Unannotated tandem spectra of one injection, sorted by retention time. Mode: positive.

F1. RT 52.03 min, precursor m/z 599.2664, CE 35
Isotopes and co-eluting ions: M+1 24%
msms = [
    (581.468, 988),
    (519.250, 2024),
    (424.856, 10000),
    (424.068, 947),
    (421.272, 2050),
    (407.014, 6309),
    (406.296, 1418),
    (389.204, 3059),
    (249.065, 1707),
    (230.916, 2773)
]

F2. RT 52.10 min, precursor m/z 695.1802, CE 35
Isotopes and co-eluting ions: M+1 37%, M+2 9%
msms = [
    (609.283, 604),
    (563.281, 4104),
    (477.167, 517),
    (315.172, 10000),
    (299.175, 777)
]

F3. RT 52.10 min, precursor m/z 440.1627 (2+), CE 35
msms = [
    (431.256, 1548),
    (430.586, 1216),
    (402.269, 1573),
    (401.475, 750),
    (375.278, 7144),
    (374.593, 2832),
    (366.782, 980),
    (366.151, 10000),
    (323.248, 1569),
    (301.144, 3430)
]

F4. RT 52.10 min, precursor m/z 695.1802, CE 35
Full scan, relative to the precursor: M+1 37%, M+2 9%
msms = [
    (609.207, 788),
    (564.247, 823),
    (563.184, 3977),
    (519.191, 408),
    (477.127, 433),
    (316.183, 1310),
    (315.184, 10000),
    (299.118, 648)
]

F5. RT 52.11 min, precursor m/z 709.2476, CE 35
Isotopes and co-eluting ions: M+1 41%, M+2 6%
msms = [
    (691.398, 10000),
    (665.364, 7231),
    (578.964, 1573),
    (520.563, 1812),
    (517.315, 1273),
    (475.008, 1455),
    (447.242, 1396),
    (322.338, 5879),
    (321.657, 1871),
    (310.299, 1448)
]

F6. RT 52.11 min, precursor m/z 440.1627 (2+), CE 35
msms = [
    (431.105, 2061),
    (402.858, 579),
    (402.096, 2130),
    (375.797, 2091),
    (375.141, 10000),
    (366.845, 2649),
    (366.143, 9692),
    (323.233, 1659),
    (301.869, 654),
    (301.126, 2766)
]

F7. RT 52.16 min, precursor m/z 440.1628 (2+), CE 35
msms = [
    (601.276, 546),
    (431.190, 1161),
    (430.505, 1710),
    (402.277, 1415),
    (401.463, 753),
    (375.055, 9014),
    (366.862, 644),
    (366.093, 10000),
    (323.082, 1849),
    (301.119, 2905)
]

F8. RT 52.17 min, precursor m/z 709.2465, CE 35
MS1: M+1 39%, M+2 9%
msms = [
    (691.536, 10000),
    (678.875, 4141),
    (665.409, 5249),
    (662.182, 3677),
    (537.986, 2847),
    (533.329, 3318),
    (365.297, 3486),
    (340.113, 2944),
    (323.304, 5498),
    (322.168, 6226)
]

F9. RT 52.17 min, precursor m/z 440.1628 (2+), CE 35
msms = [
    (431.348, 2487),
    (430.720, 623),
    (402.862, 502),
    (402.166, 2107),
    (375.748, 2693),
    (375.104, 9570),
    (366.870, 2482),
    (366.165, 10000),
    (323.075, 1316),
    (301.290, 3550)
]

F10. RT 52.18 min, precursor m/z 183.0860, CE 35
msms = [
    (165.056, 10000),
    (146.982, 6167),
    (142.006, 589),
    (129.071, 1101)
]

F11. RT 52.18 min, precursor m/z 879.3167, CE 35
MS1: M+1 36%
msms = [
    (861.456, 5356),
    (860.424, 2358),
    (834.386, 1639),
    (749.371, 8232),
    (748.346, 4775),
    (731.463, 10000),
    (730.437, 4065),
    (619.407, 7158),
    (618.517, 1609),
    (601.418, 4570)
]

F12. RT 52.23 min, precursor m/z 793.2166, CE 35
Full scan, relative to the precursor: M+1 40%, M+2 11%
msms = [
    (545.286, 565),
    (519.206, 10000),
    (433.169, 975),
    (271.124, 8496)
]

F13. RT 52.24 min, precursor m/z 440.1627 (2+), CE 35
msms = [
    (431.264, 2717),
    (430.421, 10000),
    (402.210, 1893),
    (401.387, 1558),
    (375.223, 8086),
    (374.555, 4316),
    (366.313, 8740),
    (365.657, 6631),
    (323.054, 1908),
    (301.131, 3323)
]

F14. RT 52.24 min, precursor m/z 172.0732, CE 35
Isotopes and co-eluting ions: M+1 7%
msms = [
    (154.081, 2693),
    (148.931, 410),
    (130.968, 10000),
    (89.056, 409)
]

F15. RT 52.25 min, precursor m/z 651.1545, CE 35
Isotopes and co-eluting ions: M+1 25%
msms = [
    (565.253, 471),
    (519.229, 6343),
    (433.219, 464),
    (271.098, 10000)
]

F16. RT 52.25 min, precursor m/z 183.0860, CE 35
msms = [
    (165.060, 10000),
    (146.955, 6328),
    (141.964, 486),
    (129.017, 1159),
    (69.015, 408)
]

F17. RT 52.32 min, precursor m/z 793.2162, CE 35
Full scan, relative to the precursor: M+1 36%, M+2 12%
msms = [
    (545.200, 615),
    (519.196, 10000),
    (475.251, 408),
    (433.178, 1148),
    (271.076, 9180)
]

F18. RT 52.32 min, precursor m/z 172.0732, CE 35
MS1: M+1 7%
msms = [
    (154.149, 1396),
    (131.011, 10000)
]

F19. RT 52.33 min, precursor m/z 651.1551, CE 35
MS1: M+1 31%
msms = [
    (565.107, 435),
    (519.177, 6216),
    (475.133, 426),
    (433.143, 664),
    (271.089, 10000)
]

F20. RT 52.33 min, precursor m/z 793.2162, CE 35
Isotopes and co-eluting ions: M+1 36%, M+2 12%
msms = [
    (545.247, 503),
    (520.167, 1039),
    (519.178, 10000),
    (433.146, 963),
    (272.115, 481),
    (271.116, 7388)
]

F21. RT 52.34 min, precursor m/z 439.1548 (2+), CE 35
msms = [
    (567.284, 605),
    (430.788, 711),
    (430.181, 10000),
    (401.135, 1029),
    (374.089, 960),
    (365.143, 2308),
    (311.190, 712)
]

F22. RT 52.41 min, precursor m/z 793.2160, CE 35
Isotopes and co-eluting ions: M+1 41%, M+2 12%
msms = [
    (545.232, 690),
    (519.177, 10000),
    (433.124, 1168),
    (271.082, 8799)
]

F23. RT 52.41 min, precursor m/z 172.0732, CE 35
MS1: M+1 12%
msms = [
    (154.078, 1591),
    (130.992, 10000)
]

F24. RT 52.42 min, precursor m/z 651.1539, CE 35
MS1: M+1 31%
msms = [
    (565.131, 467),
    (519.208, 6553),
    (433.166, 484),
    (271.150, 10000)
]

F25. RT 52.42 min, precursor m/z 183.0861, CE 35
msms = [
    (164.994, 10000),
    (146.990, 5933),
    (141.995, 455),
    (129.025, 969)
]

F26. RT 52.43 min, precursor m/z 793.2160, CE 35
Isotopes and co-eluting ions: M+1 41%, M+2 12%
msms = [
    (775.465, 450),
    (545.350, 604),
    (520.223, 3247),
    (519.206, 10000),
    (433.184, 1002),
    (272.082, 1708),
    (271.081, 8159)
]

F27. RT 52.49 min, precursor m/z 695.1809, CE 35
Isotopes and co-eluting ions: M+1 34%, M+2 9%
msms = [
    (563.217, 4958),
    (447.201, 511),
    (315.154, 10000),
    (299.140, 735)
]

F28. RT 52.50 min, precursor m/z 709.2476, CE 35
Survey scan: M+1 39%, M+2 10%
msms = [
    (691.563, 10000),
    (690.741, 3083),
    (679.051, 1104),
    (663.649, 1765),
    (649.574, 839),
    (647.574, 1421),
    (547.574, 798),
    (545.202, 818),
    (341.212, 930),
    (207.213, 737)
]

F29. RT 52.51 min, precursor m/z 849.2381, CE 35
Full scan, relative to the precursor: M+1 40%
msms = [
    (831.340, 4758),
    (830.434, 1121),
    (787.258, 2229),
    (601.355, 517),
    (583.602, 526),
    (565.378, 736),
    (539.131, 518),
    (519.180, 10000),
    (433.157, 1226),
    (271.091, 5249)
]

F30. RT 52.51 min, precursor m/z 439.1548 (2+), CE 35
msms = [
    (567.293, 1558),
    (430.870, 1038),
    (430.169, 10000),
    (421.250, 581),
    (401.332, 1156),
    (392.422, 479),
    (374.861, 464),
    (374.077, 2067),
    (365.263, 3521),
    (311.119, 1852)
]

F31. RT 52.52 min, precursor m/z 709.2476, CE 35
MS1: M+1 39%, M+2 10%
msms = [
    (692.580, 2693),
    (691.530, 10000),
    (683.247, 493),
    (665.027, 783),
    (663.516, 824),
    (647.636, 820),
    (563.086, 513),
    (511.307, 476),
    (486.130, 760),
    (341.308, 518)
]

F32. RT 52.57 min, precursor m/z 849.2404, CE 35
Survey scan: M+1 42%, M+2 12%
msms = [
    (831.368, 3257),
    (830.666, 699),
    (787.258, 1296),
    (583.276, 856),
    (565.399, 648),
    (519.214, 10000),
    (433.110, 623),
    (271.162, 4216)
]

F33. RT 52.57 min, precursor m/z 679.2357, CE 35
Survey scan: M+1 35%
msms = [
    (661.423, 10000),
    (660.431, 6172),
    (649.096, 6572),
    (635.411, 6016),
    (503.214, 5142),
    (487.657, 3384),
    (459.202, 2986),
    (339.203, 3462),
    (323.286, 5059),
    (322.288, 3098)
]

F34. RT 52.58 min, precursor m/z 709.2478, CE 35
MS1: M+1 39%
msms = [
    (692.593, 3306),
    (691.480, 10000),
    (665.667, 523),
    (663.499, 1763),
    (648.451, 792),
    (647.533, 685),
    (577.629, 478),
    (561.599, 715),
    (322.131, 490),
    (207.254, 540)
]

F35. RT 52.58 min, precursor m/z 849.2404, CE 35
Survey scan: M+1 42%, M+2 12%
msms = [
    (832.304, 713),
    (831.244, 3325),
    (813.366, 457),
    (787.290, 1592),
    (583.282, 720),
    (565.415, 675),
    (520.287, 874),
    (519.181, 10000),
    (433.192, 685),
    (271.082, 4958)
]

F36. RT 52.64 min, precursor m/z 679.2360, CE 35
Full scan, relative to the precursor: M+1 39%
msms = [
    (661.392, 10000),
    (649.082, 2837),
    (647.184, 2122),
    (643.299, 2126),
    (635.466, 8242),
    (631.318, 2195),
    (339.200, 3303),
    (322.261, 2008),
    (321.204, 2979),
    (311.284, 2045)
]

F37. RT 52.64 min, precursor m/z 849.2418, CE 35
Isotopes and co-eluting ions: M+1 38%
msms = [
    (831.455, 2876),
    (830.795, 1445),
    (787.220, 1177),
    (583.380, 862),
    (565.369, 767),
    (519.186, 10000),
    (433.237, 818),
    (271.087, 5747)
]

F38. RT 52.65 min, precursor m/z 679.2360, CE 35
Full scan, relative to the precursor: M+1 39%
msms = [
    (662.550, 8706),
    (661.512, 10000),
    (649.278, 2910),
    (643.375, 2576),
    (636.391, 2568),
    (635.382, 9746),
    (629.611, 2664),
    (576.189, 2715),
    (517.415, 3013),
    (431.959, 2786)
]

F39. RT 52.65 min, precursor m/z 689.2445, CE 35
msms = [
    (671.352, 9053),
    (670.474, 2131),
    (645.472, 10000),
    (644.582, 1906),
    (627.509, 9092),
    (626.766, 2341),
    (567.224, 6587),
    (559.383, 2891),
    (541.353, 1236),
    (379.320, 1003)
]

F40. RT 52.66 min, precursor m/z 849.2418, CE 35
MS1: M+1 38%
msms = [
    (832.290, 849),
    (831.244, 3550),
    (787.394, 1334),
    (520.219, 979),
    (519.172, 10000),
    (433.093, 673),
    (272.077, 511),
    (271.071, 4783)
]

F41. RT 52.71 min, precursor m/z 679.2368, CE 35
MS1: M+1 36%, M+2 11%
msms = [
    (661.384, 7017),
    (649.357, 1787),
    (643.245, 3665),
    (635.349, 10000),
    (593.455, 1858),
    (547.366, 4431),
    (525.577, 2123),
    (449.274, 1945),
    (375.252, 1851),
    (323.379, 3569)
]

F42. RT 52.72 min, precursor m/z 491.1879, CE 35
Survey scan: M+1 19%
msms = [
    (473.195, 929),
    (472.503, 505),
    (437.016, 447),
    (333.178, 1389),
    (225.075, 10000),
    (193.146, 1469),
    (184.080, 1649),
    (169.072, 493)
]

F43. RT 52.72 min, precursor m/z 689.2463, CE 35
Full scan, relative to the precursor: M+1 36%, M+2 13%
msms = [
    (671.405, 7207),
    (670.492, 1965),
    (645.403, 2590),
    (644.490, 792),
    (627.280, 10000),
    (567.352, 4663),
    (566.465, 923),
    (559.339, 1675),
    (541.334, 1044),
    (437.418, 981)
]

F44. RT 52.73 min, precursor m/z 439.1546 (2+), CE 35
msms = [
    (567.274, 894),
    (430.228, 10000),
    (421.181, 555),
    (401.137, 1803),
    (374.759, 551),
    (374.115, 3994),
    (365.251, 3633),
    (311.159, 1138)
]

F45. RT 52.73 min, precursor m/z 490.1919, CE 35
msms = [
    (473.378, 651),
    (472.052, 630),
    (471.274, 551),
    (437.191, 517),
    (419.280, 624),
    (333.253, 1296),
    (225.110, 10000),
    (193.140, 1732),
    (184.068, 1641),
    (169.094, 515)
]

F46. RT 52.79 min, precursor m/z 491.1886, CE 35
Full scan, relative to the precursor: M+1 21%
msms = [
    (473.073, 1389),
    (455.196, 647),
    (436.990, 645),
    (419.119, 483),
    (333.172, 1289),
    (226.153, 435),
    (225.082, 10000),
    (193.068, 1707),
    (184.020, 1746),
    (169.053, 580)
]

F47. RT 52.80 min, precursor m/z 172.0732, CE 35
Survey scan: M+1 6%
msms = [
    (154.086, 2343),
    (130.905, 10000)
]

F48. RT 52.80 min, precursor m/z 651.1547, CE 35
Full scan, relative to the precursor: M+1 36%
msms = [
    (565.281, 459),
    (519.299, 6299),
    (433.092, 599),
    (271.104, 10000)
]

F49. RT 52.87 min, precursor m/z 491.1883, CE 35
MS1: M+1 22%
msms = [
    (473.228, 1439),
    (455.159, 660),
    (437.177, 579),
    (419.191, 484),
    (333.204, 1260),
    (226.047, 464),
    (225.023, 10000),
    (193.077, 1571),
    (184.127, 1862),
    (169.018, 582)
]

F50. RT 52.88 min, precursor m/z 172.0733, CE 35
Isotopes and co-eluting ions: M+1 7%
msms = [
    (154.082, 2056),
    (130.992, 10000)
]

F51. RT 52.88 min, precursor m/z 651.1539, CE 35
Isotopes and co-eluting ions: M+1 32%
msms = [
    (565.202, 590),
    (519.187, 6562),
    (433.167, 604),
    (271.112, 10000)
]

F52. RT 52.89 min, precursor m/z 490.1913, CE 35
msms = [
    (473.160, 914),
    (471.307, 679),
    (455.006, 618),
    (425.303, 453),
    (419.127, 544),
    (333.261, 1427),
    (225.152, 10000),
    (193.122, 1776),
    (184.109, 1624),
    (169.079, 605)
]

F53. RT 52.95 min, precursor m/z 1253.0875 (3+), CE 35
msms = [
    (1773.071, 3022),
    (1237.716, 5840),
    (1215.181, 4617),
    (1214.365, 4866),
    (1209.182, 2761),
    (1208.480, 3674),
    (1199.334, 3201),
    (1198.507, 3074),
    (1191.650, 10000),
    (1182.219, 3916)
]

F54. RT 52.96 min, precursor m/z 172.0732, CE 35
msms = [
    (154.015, 1875),
    (143.822, 446),
    (130.998, 10000)
]

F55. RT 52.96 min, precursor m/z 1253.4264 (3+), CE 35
msms = [
    (1773.278, 2661),
    (1237.822, 5962),
    (1219.806, 2164),
    (1215.255, 6094),
    (1214.357, 4023),
    (1199.352, 2178),
    (1198.403, 2917),
    (1191.881, 10000),
    (1191.005, 2986),
    (1182.265, 2325)
]

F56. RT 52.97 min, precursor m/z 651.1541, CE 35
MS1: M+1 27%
msms = [
    (565.291, 494),
    (519.194, 5977),
    (433.195, 601),
    (271.084, 10000)
]

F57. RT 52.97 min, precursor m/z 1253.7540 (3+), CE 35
msms = [
    (1773.023, 3586),
    (1238.555, 2593),
    (1237.918, 4858),
    (1215.446, 6270),
    (1214.617, 3333),
    (1209.204, 3701),
    (1199.934, 3582),
    (1198.887, 3757),
    (1192.529, 5068),
    (1191.709, 10000)
]

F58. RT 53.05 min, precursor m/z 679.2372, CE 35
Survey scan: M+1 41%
msms = [
    (661.469, 10000),
    (660.660, 3455),
    (635.310, 1763),
    (593.175, 2017),
    (503.326, 1866),
    (493.727, 2191),
    (339.258, 1810),
    (325.205, 2559),
    (322.162, 3228),
    (321.205, 1876)
]

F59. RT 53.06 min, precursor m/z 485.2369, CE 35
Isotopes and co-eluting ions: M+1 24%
msms = [
    (467.368, 1984),
    (237.204, 4658),
    (219.139, 10000)
]

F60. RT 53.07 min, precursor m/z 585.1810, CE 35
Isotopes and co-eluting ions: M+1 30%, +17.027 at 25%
msms = [
    (567.323, 10000),
    (566.457, 4036),
    (553.469, 6470),
    (549.423, 3840),
    (535.300, 1193),
    (517.371, 1602),
    (455.390, 1553),
    (437.367, 2554),
    (405.378, 2329),
    (311.149, 1654)
]

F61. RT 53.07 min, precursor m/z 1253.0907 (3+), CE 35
msms = [
    (1773.202, 1475),
    (1237.426, 3711),
    (1215.262, 2108),
    (1214.449, 4844),
    (1208.526, 2793),
    (1204.769, 1523),
    (1199.379, 2097),
    (1198.244, 2664),
    (1191.493, 10000),
    (1182.334, 2434)
]

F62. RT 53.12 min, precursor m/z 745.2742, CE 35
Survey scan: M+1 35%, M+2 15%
msms = [
    (727.322, 10000),
    (726.388, 1970),
    (709.570, 415),
    (651.481, 1014),
    (615.401, 604),
    (597.422, 3025),
    (596.684, 898),
    (579.235, 829),
    (417.305, 5347),
    (399.297, 968)
]

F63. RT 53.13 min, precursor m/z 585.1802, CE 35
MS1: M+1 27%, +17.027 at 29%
msms = [
    (567.344, 10000),
    (566.647, 8687),
    (553.488, 4873),
    (548.556, 1758),
    (541.225, 2698),
    (517.438, 2815),
    (455.227, 3638),
    (437.147, 5771),
    (405.309, 6270),
    (311.183, 1672)
]

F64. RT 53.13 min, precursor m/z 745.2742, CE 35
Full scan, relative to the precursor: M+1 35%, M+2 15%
msms = [
    (728.443, 3406),
    (727.357, 10000),
    (709.355, 504),
    (651.348, 848),
    (598.421, 829),
    (597.318, 2812),
    (579.329, 786),
    (418.339, 1053),
    (417.328, 3943),
    (399.332, 856)
]

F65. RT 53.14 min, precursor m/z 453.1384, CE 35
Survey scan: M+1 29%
msms = [
    (435.229, 795),
    (231.035, 657),
    (205.054, 10000),
    (187.008, 762),
    (169.068, 426)
]

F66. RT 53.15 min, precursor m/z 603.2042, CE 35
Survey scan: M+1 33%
msms = [
    (585.224, 2507),
    (584.266, 801),
    (454.062, 696),
    (453.029, 10000),
    (381.018, 825),
    (363.092, 1292),
    (345.055, 1827),
    (327.048, 523),
    (311.210, 506),
    (205.015, 3848)
]

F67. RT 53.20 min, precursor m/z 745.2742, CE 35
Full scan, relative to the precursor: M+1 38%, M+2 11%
msms = [
    (727.426, 10000),
    (726.493, 2524),
    (709.427, 721),
    (651.353, 874),
    (615.374, 442),
    (597.179, 3972),
    (579.331, 685),
    (435.296, 510),
    (417.279, 5474),
    (399.275, 1006)
]

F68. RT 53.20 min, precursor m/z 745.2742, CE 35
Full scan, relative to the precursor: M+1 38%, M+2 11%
msms = [
    (727.313, 10000),
    (709.361, 648),
    (651.331, 882),
    (615.341, 427),
    (597.258, 3044),
    (579.336, 664),
    (435.340, 404),
    (417.307, 4187),
    (399.278, 756)
]

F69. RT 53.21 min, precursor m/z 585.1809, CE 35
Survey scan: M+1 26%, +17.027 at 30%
msms = [
    (576.202, 610),
    (567.376, 4541),
    (566.480, 3079),
    (553.491, 1324),
    (549.405, 1315),
    (455.313, 1111),
    (437.389, 1033),
    (405.336, 10000),
    (387.419, 1633),
    (311.180, 1714)
]

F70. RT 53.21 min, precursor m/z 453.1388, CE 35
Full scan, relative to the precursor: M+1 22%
msms = [
    (435.227, 1048),
    (230.987, 861),
    (205.056, 10000),
    (187.021, 757)
]

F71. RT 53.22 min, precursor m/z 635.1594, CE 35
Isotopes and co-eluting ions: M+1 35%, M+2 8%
msms = [
    (503.255, 8340),
    (459.231, 439),
    (417.231, 615),
    (255.079, 10000)
]

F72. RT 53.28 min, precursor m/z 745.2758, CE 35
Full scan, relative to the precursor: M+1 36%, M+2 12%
msms = [
    (727.340, 10000),
    (726.332, 1714),
    (709.459, 670),
    (651.512, 720),
    (597.376, 2483),
    (596.757, 1112),
    (579.463, 612),
    (417.307, 4189),
    (399.262, 998),
    (271.162, 1064)
]

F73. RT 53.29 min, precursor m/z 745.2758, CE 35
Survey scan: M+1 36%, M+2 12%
msms = [
    (728.370, 432),
    (727.342, 10000),
    (709.344, 567),
    (651.382, 879),
    (597.311, 2563),
    (579.263, 501),
    (433.151, 480),
    (417.331, 3562),
    (399.355, 634),
    (271.132, 1265)
]

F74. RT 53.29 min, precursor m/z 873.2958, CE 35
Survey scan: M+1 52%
msms = [
    (855.840, 4431),
    (855.110, 10000),
    (837.377, 3054),
    (828.411, 2595),
    (819.449, 3159),
    (753.209, 2727),
    (743.441, 4746),
    (742.362, 3442),
    (491.243, 2935),
    (311.341, 6958)
]

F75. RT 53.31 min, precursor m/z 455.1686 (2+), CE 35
msms = [
    (599.322, 836),
    (567.305, 595),
    (439.117, 6689),
    (437.300, 919),
    (417.220, 1860),
    (390.125, 3733),
    (381.867, 818),
    (381.156, 10000),
    (374.162, 1016),
    (311.201, 2224)
]

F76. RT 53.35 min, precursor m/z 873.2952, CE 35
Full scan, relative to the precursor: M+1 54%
msms = [
    (855.628, 7437),
    (854.832, 10000),
    (848.272, 2010),
    (829.560, 2004),
    (827.566, 2472),
    (782.499, 2700),
    (680.473, 2169),
    (563.445, 2251),
    (556.761, 2051),
    (509.486, 2161)
]

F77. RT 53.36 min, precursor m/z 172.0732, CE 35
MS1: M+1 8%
msms = [
    (154.034, 2123),
    (144.025, 422),
    (130.913, 10000)
]

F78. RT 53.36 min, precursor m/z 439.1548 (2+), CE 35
msms = [
    (567.258, 1707),
    (430.305, 1656),
    (419.236, 826),
    (417.150, 3088),
    (401.131, 3384),
    (374.835, 716),
    (374.127, 10000),
    (365.103, 3774),
    (322.166, 668),
    (311.140, 1786)
]

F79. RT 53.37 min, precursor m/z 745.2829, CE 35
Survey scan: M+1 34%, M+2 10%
msms = [
    (728.389, 4814),
    (727.348, 9858),
    (598.357, 1326),
    (597.297, 2659),
    (434.193, 1274),
    (433.169, 3015),
    (418.424, 1288),
    (417.280, 3813),
    (272.121, 2957),
    (271.132, 10000)
]

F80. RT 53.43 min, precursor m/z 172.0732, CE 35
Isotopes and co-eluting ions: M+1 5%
msms = [
    (154.094, 1899),
    (130.987, 10000)
]

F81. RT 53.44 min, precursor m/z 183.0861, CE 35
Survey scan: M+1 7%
msms = [
    (165.020, 10000),
    (146.964, 6035),
    (141.998, 521),
    (129.031, 1048),
    (68.977, 405)
]

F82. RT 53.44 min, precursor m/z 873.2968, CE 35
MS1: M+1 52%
msms = [
    (854.819, 10000),
    (819.400, 2429),
    (727.458, 2262),
    (724.932, 2023),
    (597.525, 9858),
    (564.878, 4832),
    (564.248, 2314),
    (537.221, 1964),
    (525.361, 2069),
    (519.192, 7549)
]

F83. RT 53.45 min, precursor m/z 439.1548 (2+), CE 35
msms = [
    (567.335, 1926),
    (430.098, 2070),
    (419.283, 1033),
    (417.185, 2629),
    (401.141, 3804),
    (374.774, 1326),
    (374.094, 10000),
    (365.143, 4048),
    (311.160, 1968),
    (300.219, 775)
]

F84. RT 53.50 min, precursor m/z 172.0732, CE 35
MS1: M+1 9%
msms = [
    (154.128, 1652),
    (143.973, 577),
    (131.044, 10000)
]

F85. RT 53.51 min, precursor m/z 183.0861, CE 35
msms = [
    (164.976, 10000),
    (147.001, 6484),
    (141.903, 475),
    (129.035, 1175),
    (110.978, 404),
    (68.966, 444)
]

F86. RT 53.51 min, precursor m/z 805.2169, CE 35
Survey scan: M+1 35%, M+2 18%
msms = [
    (557.360, 498),
    (519.158, 10000),
    (433.248, 1043),
    (271.067, 7227)
]

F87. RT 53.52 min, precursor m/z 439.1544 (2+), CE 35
msms = [
    (567.271, 2170),
    (430.451, 1458),
    (419.250, 1116),
    (417.151, 2319),
    (401.157, 3533),
    (374.793, 786),
    (374.110, 10000),
    (365.095, 3555),
    (322.220, 819),
    (311.231, 2505)
]

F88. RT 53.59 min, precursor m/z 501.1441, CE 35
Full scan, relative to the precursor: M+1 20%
msms = [
    (483.261, 7041),
    (482.658, 8369),
    (457.297, 4075),
    (339.095, 7695),
    (324.984, 4463),
    (320.938, 10000),
    (320.236, 2146),
    (303.030, 2986),
    (284.970, 953),
    (162.970, 5840)
]

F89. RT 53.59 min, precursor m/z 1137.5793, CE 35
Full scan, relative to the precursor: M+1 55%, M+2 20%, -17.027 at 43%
msms = [
    (1107.766, 3931),
    (1089.662, 10000),
    (939.289, 2496),
    (889.074, 4683),
    (757.434, 8203),
    (533.485, 5352),
    (471.496, 7529)
]

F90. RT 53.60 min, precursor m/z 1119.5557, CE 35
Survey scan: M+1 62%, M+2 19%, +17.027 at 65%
msms = [
    (1075.976, 10000),
    (1040.865, 2659),
    (1018.451, 2900)
]

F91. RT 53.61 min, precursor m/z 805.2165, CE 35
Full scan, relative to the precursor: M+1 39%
msms = [
    (557.368, 826),
    (519.186, 10000),
    (433.144, 983),
    (271.087, 8701)
]

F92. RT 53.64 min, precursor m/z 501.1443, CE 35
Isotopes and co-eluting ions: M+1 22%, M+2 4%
msms = [
    (483.102, 10000),
    (482.421, 1930),
    (457.506, 1462),
    (446.745, 714),
    (338.963, 5977),
    (325.117, 2051),
    (320.966, 7349),
    (302.954, 2876),
    (284.994, 610),
    (162.915, 4075)
]

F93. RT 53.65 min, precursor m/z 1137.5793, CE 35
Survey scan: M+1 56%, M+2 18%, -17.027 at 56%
msms = [
    (1115.259, 10000),
    (1051.321, 2332),
    (1008.724, 3118),
    (957.578, 8115),
    (941.658, 9375),
    (813.339, 2764),
    (449.059, 9375)
]

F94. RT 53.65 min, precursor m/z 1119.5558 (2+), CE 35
msms = [
    (1101.686, 5576),
    (1043.229, 5054),
    (835.317, 10000),
    (777.579, 5327),
    (605.182, 5137),
    (439.124, 3069),
    (436.892, 1959)
]

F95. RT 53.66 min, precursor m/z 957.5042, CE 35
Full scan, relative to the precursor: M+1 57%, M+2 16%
msms = [
    (939.444, 10000),
    (916.418, 8979),
    (908.410, 2340),
    (882.296, 2617),
    (759.503, 2656),
    (758.851, 2107),
    (555.421, 2456),
    (500.799, 2161),
    (395.449, 5874),
    (371.340, 4043)
]

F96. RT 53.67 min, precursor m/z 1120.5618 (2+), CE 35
msms = [
    (1288.456, 3286),
    (1104.992, 10000),
    (1102.766, 3445),
    (1070.165, 7632),
    (868.386, 1146),
    (863.235, 2180),
    (783.339, 2103),
    (776.244, 871),
    (671.615, 841)
]

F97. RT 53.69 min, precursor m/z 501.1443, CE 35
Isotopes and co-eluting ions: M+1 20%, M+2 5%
msms = [
    (482.992, 10000),
    (482.299, 1595),
    (457.301, 850),
    (446.945, 773),
    (339.075, 5322),
    (338.399, 1147),
    (324.961, 3005),
    (320.845, 8164),
    (303.061, 2380),
    (162.919, 4395)
]

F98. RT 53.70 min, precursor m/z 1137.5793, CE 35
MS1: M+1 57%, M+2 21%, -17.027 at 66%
msms = [
    (975.128, 965),
    (962.297, 10000),
    (897.775, 2015),
    (888.089, 1049),
    (764.078, 3103),
    (749.261, 2126),
    (563.511, 1454)
]

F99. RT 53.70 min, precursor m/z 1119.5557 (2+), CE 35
msms = [
    (1566.974, 3086),
    (1199.629, 2993),
    (1075.381, 2825),
    (1037.567, 7461),
    (924.389, 10000),
    (788.031, 6499),
    (693.510, 3838),
    (625.285, 3506),
    (609.429, 3845)
]

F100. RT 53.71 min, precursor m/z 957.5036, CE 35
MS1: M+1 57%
msms = [
    (938.906, 10000),
    (921.716, 2576),
    (866.014, 6772),
    (803.502, 2289),
    (799.601, 2996),
    (761.453, 3762),
    (665.605, 6836),
    (635.240, 3796),
    (454.259, 4570),
    (421.382, 1985)
]

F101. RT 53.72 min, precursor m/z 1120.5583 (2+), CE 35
msms = [
    (1796.084, 4204),
    (1565.995, 3894),
    (1076.606, 7471),
    (1061.119, 4048),
    (1059.627, 2747),
    (988.750, 4907),
    (946.325, 1293),
    (863.425, 10000),
    (844.395, 1130),
    (599.244, 970)
]

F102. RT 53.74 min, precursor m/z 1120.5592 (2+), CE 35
msms = [
    (1533.571, 4729),
    (1431.934, 7197),
    (1102.217, 4443),
    (1016.940, 2223),
    (990.218, 10000),
    (849.681, 6885),
    (777.577, 5869),
    (692.507, 5991),
    (591.583, 6904)
]

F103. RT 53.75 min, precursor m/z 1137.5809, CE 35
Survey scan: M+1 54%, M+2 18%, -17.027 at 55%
msms = [
    (1106.973, 10000),
    (1025.359, 3647),
    (1007.638, 4585),
    (744.278, 3535),
    (720.225, 1763),
    (577.579, 4355),
    (403.403, 952)
]

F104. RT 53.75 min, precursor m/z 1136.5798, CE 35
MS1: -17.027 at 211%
msms = [
    (1122.819, 10000),
    (979.156, 2715),
    (973.618, 985),
    (939.634, 4558),
    (819.211, 2742),
    (723.376, 2852),
    (655.629, 3948)
]

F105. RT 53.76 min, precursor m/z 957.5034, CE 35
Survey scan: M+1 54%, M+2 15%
msms = [
    (942.437, 5884),
    (939.959, 10000),
    (933.093, 8154),
    (895.205, 2620),
    (870.155, 2964),
    (853.138, 4446),
    (700.611, 2786),
    (644.534, 7627),
    (530.357, 5581),
    (514.087, 2803)
]

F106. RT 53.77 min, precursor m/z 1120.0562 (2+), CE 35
msms = [
    (1203.347, 8447),
    (971.843, 9897),
    (957.371, 10000),
    (943.112, 6465),
    (809.617, 5884),
    (795.209, 9604),
    (724.211, 9790),
    (685.379, 7632),
    (644.079, 8438),
    (519.637, 9204)
]

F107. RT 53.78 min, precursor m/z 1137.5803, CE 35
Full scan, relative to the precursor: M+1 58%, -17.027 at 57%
msms = [
    (1120.574, 9414),
    (1102.110, 8252),
    (1063.925, 10000),
    (1054.630, 5879),
    (941.474, 3052),
    (832.587, 5889),
    (697.987, 4939),
    (653.216, 2413)
]

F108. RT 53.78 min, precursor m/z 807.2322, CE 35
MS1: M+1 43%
msms = [
    (559.346, 500),
    (520.206, 466),
    (519.194, 10000),
    (433.232, 989),
    (271.077, 7866)
]

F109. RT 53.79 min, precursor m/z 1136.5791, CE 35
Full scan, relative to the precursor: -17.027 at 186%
msms = [
    (1042.434, 5889),
    (739.692, 4438),
    (707.746, 10000),
    (391.274, 6304)
]

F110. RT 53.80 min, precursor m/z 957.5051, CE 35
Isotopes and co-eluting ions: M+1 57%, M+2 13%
msms = [
    (940.500, 8911),
    (926.593, 4700),
    (865.658, 7793),
    (842.364, 6870),
    (728.828, 4495),
    (715.474, 3892),
    (703.555, 6748),
    (618.341, 5498),
    (605.705, 4150),
    (601.309, 10000)
]

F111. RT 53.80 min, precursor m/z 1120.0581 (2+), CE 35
msms = [
    (1957.925, 3499),
    (1101.401, 2439),
    (1071.576, 2563),
    (987.649, 2329),
    (890.521, 5454),
    (827.232, 2646),
    (822.719, 6509),
    (751.051, 10000),
    (582.602, 5308),
    (387.139, 2529)
]

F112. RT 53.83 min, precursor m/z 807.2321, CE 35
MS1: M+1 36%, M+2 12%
msms = [
    (559.407, 878),
    (519.264, 10000),
    (433.156, 952),
    (271.123, 9346)
]

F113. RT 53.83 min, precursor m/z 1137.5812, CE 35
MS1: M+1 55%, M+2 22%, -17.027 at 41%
msms = [
    (1120.560, 10000),
    (1092.636, 2334),
    (946.600, 1204),
    (940.477, 1761),
    (892.482, 1102),
    (850.493, 4751),
    (762.335, 1661),
    (715.521, 2217),
    (462.555, 3162)
]

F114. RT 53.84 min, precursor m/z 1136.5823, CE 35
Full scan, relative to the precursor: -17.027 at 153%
msms = [
    (1071.360, 10000),
    (1023.050, 5552),
    (1006.624, 2964),
    (983.949, 5557),
    (956.492, 4568),
    (746.591, 3970),
    (689.593, 5366),
    (510.335, 2173)
]

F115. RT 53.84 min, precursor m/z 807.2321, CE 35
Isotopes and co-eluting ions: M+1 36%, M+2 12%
msms = [
    (559.309, 531),
    (520.183, 806),
    (519.222, 10000),
    (433.157, 870),
    (271.107, 7090)
]

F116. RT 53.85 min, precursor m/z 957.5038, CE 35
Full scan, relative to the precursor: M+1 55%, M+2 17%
msms = [
    (940.478, 10000),
    (939.749, 6782),
    (901.062, 3765),
    (880.219, 6636),
    (854.234, 3850),
    (796.445, 3674),
    (788.622, 6821),
    (736.235, 3567),
    (674.246, 8672),
    (650.428, 3679)
]

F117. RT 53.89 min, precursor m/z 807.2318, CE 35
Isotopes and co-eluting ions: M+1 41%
msms = [
    (559.289, 518),
    (520.160, 412),
    (519.170, 10000),
    (433.148, 1105),
    (271.095, 9043)
]

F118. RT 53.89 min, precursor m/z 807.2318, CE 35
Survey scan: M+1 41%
msms = [
    (559.385, 505),
    (520.199, 1041),
    (519.190, 10000),
    (433.143, 858),
    (272.097, 477),
    (271.107, 7417)
]

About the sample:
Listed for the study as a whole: Petroselinum crispum, blank sample
Instrument: LTQ-FT (Thermo Fisher Scientific)
Run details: organism: Petroselinum crispum; cultivar: Paramount; treatment: cultivation shelf grown, 15N labeled
Project: LC-MS analysis of parsley
Repository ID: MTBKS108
